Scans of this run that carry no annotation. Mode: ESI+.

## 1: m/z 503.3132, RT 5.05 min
244.163 100
260.157 63
245.165 30
261.160 12
242.147 5
258.140 4
259.141 3
229.142 3
339.212 3
431.212 2
258.176 2
238.154 2
223.240 2
246.169 2

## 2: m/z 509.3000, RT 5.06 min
266.145 100
267.145 21
284.154 21
264.128 12
337.096 11
442.725 10
347.385 9
281.004 9
239.071 9
399.660 9
313.375 9
317.048 8
338.874 8
507.230 8

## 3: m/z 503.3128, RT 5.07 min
244.162 100
260.158 46
245.165 21
261.161 14
242.146 6
258.141 4
258.177 3
246.168 3
262.170 3
259.177 3
219.874 2
321.779 2

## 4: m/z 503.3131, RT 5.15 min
244.162 100
260.157 54
245.164 25
258.141 17
261.161 13
242.146 12
258.178 4
259.141 3
246.168 2
321.202 2
262.161 2
305.082 2

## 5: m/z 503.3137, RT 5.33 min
244.163 100
260.157 71
245.166 16
261.161 10
258.177 7
246.168 3
242.146 2

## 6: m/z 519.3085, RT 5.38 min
260.157 100
258.177 41
261.160 20
321.203 3
328.374 3
259.182 3
258.146 3
244.163 3
471.136 3
245.162 2
420.915 2
385.841 2
274.220 2
434.183 2

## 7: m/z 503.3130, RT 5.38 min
244.163 100
260.157 36
258.178 24
245.166 20
261.159 7
259.181 4
246.169 4
357.226 3
144.038 2

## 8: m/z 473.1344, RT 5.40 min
409.165 100
473.134 80
410.165 25
411.170 4
229.146 4
427.171 3
417.073 3
135.027 2
351.777 2
424.100 2
279.087 2
428.861 2
409.470 2
223.029 2

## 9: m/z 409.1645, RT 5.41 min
409.163 100
339.211 46
321.201 33
357.217 31
334.857 23
332.855 17
352.860 16
123.112 15
314.848 15
210.085 14
228.094 13
370.872 12
322.203 12
395.238 12

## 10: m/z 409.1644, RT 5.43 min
409.164 100
339.209 62
368.873 28
352.862 22
334.849 19
321.203 18
370.869 15
256.876 14
314.839 13
340.217 13
271.005 13
325.190 12
358.225 12
357.219 12

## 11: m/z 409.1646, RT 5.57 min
409.164 100
339.209 54
321.202 26
334.849 20
357.219 18
340.215 15
296.866 11
245.200 10
223.925 10
320.881 9
326.050 9
119.957 9
159.063 9
322.208 8

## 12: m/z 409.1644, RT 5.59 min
409.165 100
339.211 71
321.201 51
334.852 23
357.226 19
340.218 18
275.150 17
370.868 14
267.100 14
368.866 14
245.085 13
307.038 13
194.055 12
279.912 12

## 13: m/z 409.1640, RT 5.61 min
409.165 100
321.202 55
339.213 40
322.201 18
370.880 15
323.221 15
194.899 12
357.222 11
340.215 10
155.891 9
334.363 9
286.014 9
324.848 9
163.883 8

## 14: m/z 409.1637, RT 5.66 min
409.165 100
339.210 55
321.203 28
334.849 14
340.214 13
357.226 12
201.083 10
322.206 10
310.907 10
314.835 8
370.875 7
352.871 7
266.012 7
333.135 7

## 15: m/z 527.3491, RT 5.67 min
270.177 100
258.177 52
271.181 14
274.172 12
259.181 5
360.817 4
389.844 3
268.161 3
380.759 3
260.155 3
506.823 3
383.878 3
506.142 3
272.182 2

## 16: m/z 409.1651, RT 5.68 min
409.163 100
321.204 22
339.214 21
334.855 11
370.874 8
292.897 8
340.216 7
350.867 7
323.220 7
357.221 6
352.861 6
311.874 5
183.904 5
316.841 5

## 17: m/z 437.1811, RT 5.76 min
437.182 100
304.997 14
360.897 14
384.264 13
356.936 13
305.378 12
330.863 12
391.015 11
273.204 11
343.242 11
346.096 11
240.156 11
272.185 11
195.132 11

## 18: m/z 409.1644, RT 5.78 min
409.162 100
339.212 27
321.200 18
370.873 10
322.203 9
340.220 9
316.848 8
357.220 8
223.927 6
314.848 6
172.990 6
295.812 6
233.258 6
329.883 6

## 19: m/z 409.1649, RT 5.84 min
409.165 100
339.213 24
321.202 18
322.203 8
334.858 6
332.854 5
341.223 5
357.217 5
316.844 5
166.907 4
147.120 4
360.864 4
401.093 4
105.905 4

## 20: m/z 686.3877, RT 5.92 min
272.193 100
273.197 18
270.177 14
271.181 4

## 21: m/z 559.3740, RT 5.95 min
272.193 100
288.187 80
273.196 26
289.191 17
270.177 13
285.197 7
284.193 6
286.200 4
274.195 3
290.190 3
288.820 2
292.163 2
224.895 2
55.912 2

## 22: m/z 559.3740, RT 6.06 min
272.193 100
288.187 71
270.178 19
273.198 13
289.192 13
286.172 12
557.126 11
286.210 11
466.807 10
310.274 10
442.474 10
376.096 9
556.245 9
299.219 9

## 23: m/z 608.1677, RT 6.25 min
298.209 100
349.014 67
608.163 66
314.202 56
367.032 33
507.122 29
261.168 20
351.011 18
296.192 17
438.108 16
315.197 16
260.158 16
311.203 14
397.909 14

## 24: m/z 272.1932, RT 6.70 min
272.192 100
159.064 62
172.071 39
184.072 26
175.058 26
160.068 12
147.064 9
158.054 9
214.110 9
146.056 8
173.080 8
226.121 8
186.087 7
159.938 7

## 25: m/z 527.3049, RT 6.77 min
527.305 100
381.250 66
357.178 51
211.123 26
358.180 23
382.253 20
187.053 13
169.044 12
260.158 11
212.126 11
270.176 10
238.979 10
263.927 10
419.513 10

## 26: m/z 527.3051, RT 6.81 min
527.305 100
381.252 65
357.177 51
211.125 50
358.181 15
382.252 10
187.053 8
212.128 7
359.178 7
166.971 7
509.302 6
243.158 6
260.161 6
169.042 6

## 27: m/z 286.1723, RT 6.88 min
175.057 100
186.049 84
286.172 59
188.066 29
284.323 16
200.064 16
146.056 15
147.062 13
187.053 11
176.063 11
174.052 10
159.061 10
202.080 9
189.072 9

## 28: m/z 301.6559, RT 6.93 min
245.095 100
299.207 90
188.064 80
215.098 79
175.056 69
186.905 57
233.890 56
209.078 55
242.901 52
69.047 50
258.924 50
87.103 48
266.905 48
286.718 48

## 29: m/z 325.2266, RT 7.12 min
172.071 100
323.333 54
185.076 52
184.072 50
159.063 43
188.066 43
186.212 42
247.229 33
188.868 33
253.124 33
226.084 32
205.924 31
134.055 30
278.904 29

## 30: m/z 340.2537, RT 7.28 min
340.254 100
159.063 23
172.071 17
256.159 8
173.074 8
338.241 7
199.093 7
198.082 6
158.057 5
185.077 5
160.068 5
228.128 4
156.854 4
270.180 4

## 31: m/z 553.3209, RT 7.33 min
553.321 100
357.178 85
407.265 38
211.125 36
408.271 24
270.178 23
237.138 13
223.136 12
268.164 11
551.338 11
187.048 10
272.189 10
369.850 10
139.146 10

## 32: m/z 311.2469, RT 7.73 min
303.176 100
285.164 88
267.152 47
175.057 37
304.179 25
268.158 23
286.165 20
294.915 18
295.203 16
251.031 14
126.953 14
135.154 14
241.094 14
207.942 13

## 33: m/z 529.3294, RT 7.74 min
270.178 100
271.180 27
260.156 20
244.161 14
172.070 12
242.146 11
228.133 9
159.065 7
261.158 6
359.198 6
272.187 5
149.007 5
529.329 5
214.116 3

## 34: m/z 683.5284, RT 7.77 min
353.255 100
354.259 27
350.751 16
173.026 9
187.060 8
375.221 8
255.109 8
463.077 8
350.066 7
360.021 7
577.344 7
475.212 7
152.063 7
452.221 7

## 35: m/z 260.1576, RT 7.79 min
175.058 100
260.156 82
188.066 23
146.055 22
176.061 22
200.923 11
218.930 9
147.061 9
189.067 8
162.049 7
258.178 7
186.050 5
188.032 5
185.147 5

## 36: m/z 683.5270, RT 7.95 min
353.256 100
354.259 18
350.249 14
350.746 6
355.263 3

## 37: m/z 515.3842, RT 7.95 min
350.250 100
350.746 25
260.153 15
349.977 12
436.893 11
513.355 11
299.367 11
240.137 10
343.215 9
350.200 9
313.201 9
349.174 9
433.160 9
446.920 9

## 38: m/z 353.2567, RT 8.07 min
321.195 100
346.314 73
103.075 65
260.051 62
286.873 62
185.076 60
308.668 59
281.845 58
313.189 57
203.193 56
272.875 54
137.131 52
172.070 52
173.076 52

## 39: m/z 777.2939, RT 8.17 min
421.028 100
463.075 51
439.036 50
422.031 37
423.023 28
405.001 27
424.020 23
346.002 21
466.094 17
420.936 16
516.066 15
773.515 15
484.260 13
443.047 13

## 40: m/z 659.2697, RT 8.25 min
659.274 100
657.415 12
464.931 8
519.615 8
233.219 7
339.222 7
390.885 7
501.081 7
531.310 7
546.199 7
346.236 7
235.017 7
477.226 7
324.192 6

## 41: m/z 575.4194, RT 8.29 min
325.196 100
307.186 73
343.208 45
326.199 28
344.208 26
308.188 21
309.193 11
260.159 10
240.917 9
121.921 9
231.221 8
148.830 8
110.896 8
309.269 8

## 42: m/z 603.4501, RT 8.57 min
339.211 100
321.201 45
357.221 39
381.287 32
301.209 27
340.215 18
582.366 18
584.357 17
359.228 15
329.832 13
341.245 13
397.857 12
277.110 12
53.934 12

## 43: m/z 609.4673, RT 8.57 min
327.218 100
250.170 73
328.215 16
527.205 14
209.836 11
293.211 11
369.747 11
124.112 11
453.211 11
593.368 11
227.891 11
429.190 11
199.137 11
249.036 11

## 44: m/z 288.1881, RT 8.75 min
288.187 100
186.050 35
175.058 31
188.063 18
286.173 17
146.056 17
186.085 12
176.064 11
187.053 9
200.102 8
205.930 7
276.151 7
223.112 7
147.043 7

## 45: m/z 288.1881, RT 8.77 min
288.187 100
175.057 78
186.050 77
286.171 38
147.064 18
188.065 13
146.058 12
109.060 12
103.119 10
64.093 10
184.179 10
160.070 10
260.256 10
117.937 9

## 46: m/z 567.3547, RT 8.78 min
277.170 100
327.149 59
278.173 29
279.182 21
329.161 20
328.156 13
286.172 12
272.195 10
326.145 7
226.947 7
288.938 7
159.068 6
302.150 6
400.822 6

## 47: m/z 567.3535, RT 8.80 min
277.169 100
327.150 58
279.186 51
329.167 36
288.193 26
226.946 25
384.318 24
286.170 23
158.963 22
278.172 22
551.329 21
333.276 18
564.389 18
288.921 18

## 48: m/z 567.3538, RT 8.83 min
277.170 100
327.149 72
328.156 37
226.943 29
329.165 17
278.177 15
279.186 15
439.788 10
444.203 10
527.406 10
98.013 10
250.165 10
158.961 10
565.107 9

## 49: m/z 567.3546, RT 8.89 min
277.170 100
327.150 51
278.173 20
328.152 17
226.948 11
567.356 8
329.143 8
286.176 8
244.165 8
249.247 6
363.334 6
425.215 6
245.159 5
183.007 5

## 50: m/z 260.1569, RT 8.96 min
175.058 100
260.157 90
188.064 20
176.062 14
189.073 10
147.062 9
172.074 8
258.174 6
245.112 5
179.795 5
190.081 5
107.015 4
162.050 4
249.146 4

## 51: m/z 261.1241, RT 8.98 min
175.058 100
147.064 30
188.062 27
176.063 22
146.055 13
177.063 12
130.060 11
261.121 9
53.912 8
189.074 8
121.048 7
248.124 7
93.906 7
170.090 7

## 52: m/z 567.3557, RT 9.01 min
277.170 100
327.151 56
278.173 38
226.944 20
328.154 16
279.183 15
272.191 13
244.165 9
532.353 9
300.232 7
158.958 7
314.175 7
280.190 6
472.843 5

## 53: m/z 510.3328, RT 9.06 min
510.333 100
260.163 26
331.253 25
341.222 18
232.117 17
234.137 17
464.361 16
362.211 15
508.203 15
316.032 15
417.445 15
267.106 14
455.866 14
499.314 14

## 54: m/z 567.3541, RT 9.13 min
277.171 100
327.151 55
244.165 48
272.189 28
285.266 25
226.944 23
278.173 22
286.171 22
288.187 20
109.099 17
314.202 17
179.066 16
245.165 15
565.336 15

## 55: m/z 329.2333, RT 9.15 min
327.271 100
172.080 17
310.239 17
202.083 16
171.089 15
225.113 15
231.040 15
283.119 15
149.112 14
175.052 14
251.046 14
312.148 14
327.046 14
158.073 14

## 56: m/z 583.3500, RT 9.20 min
583.349 100
302.882 15
242.928 15
449.518 11
580.828 10
281.124 10
378.894 10
288.023 9
573.672 9
415.165 9
193.015 9
230.149 9
289.212 9
450.805 9

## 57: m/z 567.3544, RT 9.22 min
260.158 100
226.943 88
277.168 85
244.166 49
272.194 40
313.173 30
288.186 30
314.204 28
327.152 25
329.170 25
175.058 24
227.945 24
245.169 24
286.166 23

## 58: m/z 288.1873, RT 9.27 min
288.188 100
175.058 86
186.048 48
286.173 28
188.065 23
200.067 22
187.057 16
176.060 15
235.774 14
202.079 13
189.074 12
146.058 11
115.058 10
112.030 10

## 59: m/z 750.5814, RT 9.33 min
413.256 100
414.261 18
391.269 17
164.005 11
301.131 9
415.256 8
747.451 7
711.478 6
748.451 6
392.277 4
400.126 4
403.235 4
381.108 4
387.151 4

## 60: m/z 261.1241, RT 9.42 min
175.058 100
188.065 24
176.063 16
174.050 14
146.055 12
247.116 12
187.049 8
139.146 8
147.064 8
107.937 7
138.921 7
156.986 7
259.176 6
87.095 6

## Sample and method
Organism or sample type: Pseudomonas aeruginosa
Acquired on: maXis
Sample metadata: extract: crude extract; method: maXis; strain: clinical isolate
Dataset: Pseudomonas aeruginosa clinic isolates crude extraction Dataset
